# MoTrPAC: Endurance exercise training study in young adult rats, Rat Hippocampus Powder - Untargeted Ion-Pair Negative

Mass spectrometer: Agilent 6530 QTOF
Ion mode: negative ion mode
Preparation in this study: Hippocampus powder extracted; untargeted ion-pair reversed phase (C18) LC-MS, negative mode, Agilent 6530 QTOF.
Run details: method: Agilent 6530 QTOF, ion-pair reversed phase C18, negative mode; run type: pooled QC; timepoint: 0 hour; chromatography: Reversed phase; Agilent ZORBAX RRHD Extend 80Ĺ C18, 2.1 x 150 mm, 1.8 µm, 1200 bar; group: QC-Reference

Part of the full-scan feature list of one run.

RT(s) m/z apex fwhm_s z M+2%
431 619.992 9.4e2 8 - -
431 603.046 9.3e2 13 - -
431 824.005 9.2e2 7 - -
431 1044.615 9.1e2 5 - -
431 1050.227 8.8e2 8 - -
431 963.154 8.6e2 6 - -
431 892.119 8.3e2 8 - -
431 962.029 7.8e2 8 - -
431 1035.120 7.8e2 5 - -
431 174.002 6.3e2 5 - -
432 842.073 1.7e3 9 - -
432 820.091 1.7e3 9 - -
432 932.632 1.3e3 4 - -
432 902.092 1.3e3 8 - -
432 804.047 1.2e3 5 - -
432 924.070 1.1e3 8 - -
432 805.036 1.1e3 8 - -
432 1175.202 9.8e2 11 - -
432 655.994 9.2e2 8 - -
432 930.092 8.8e2 7 - -
432 701.996 8.4e2 6 - -
432 1006.078 7.3e2 10 - -
432 647.015 6.6e2 9 - -
432 886.044 6.4e2 9 - -
433 808.044 1.6e3 9 - -
433 578.027 1.4e3 9 - -
433 1153.219 8.2e2 7 - -
433 1076.111 7.3e2 6 - -
433 867.037 6.9e2 8 - -
434 143.991 1.6e3 6 - -
434 1013.127 9.9e2 6 - -
434 803.017 9.4e2 12 - -
434 730.087 9.4e2 8 - -
434 718.020 8.2e2 9 - -
434 612.068 7.0e2 7 - -
435 498.983 1.9e3 7 - -
435 59.014 1.7e3 7 - -
435 686.979 6.8e2 12 - -
437 61.989 2.4e3 25 - -
437 1007.132 1.8e3 7 1 -
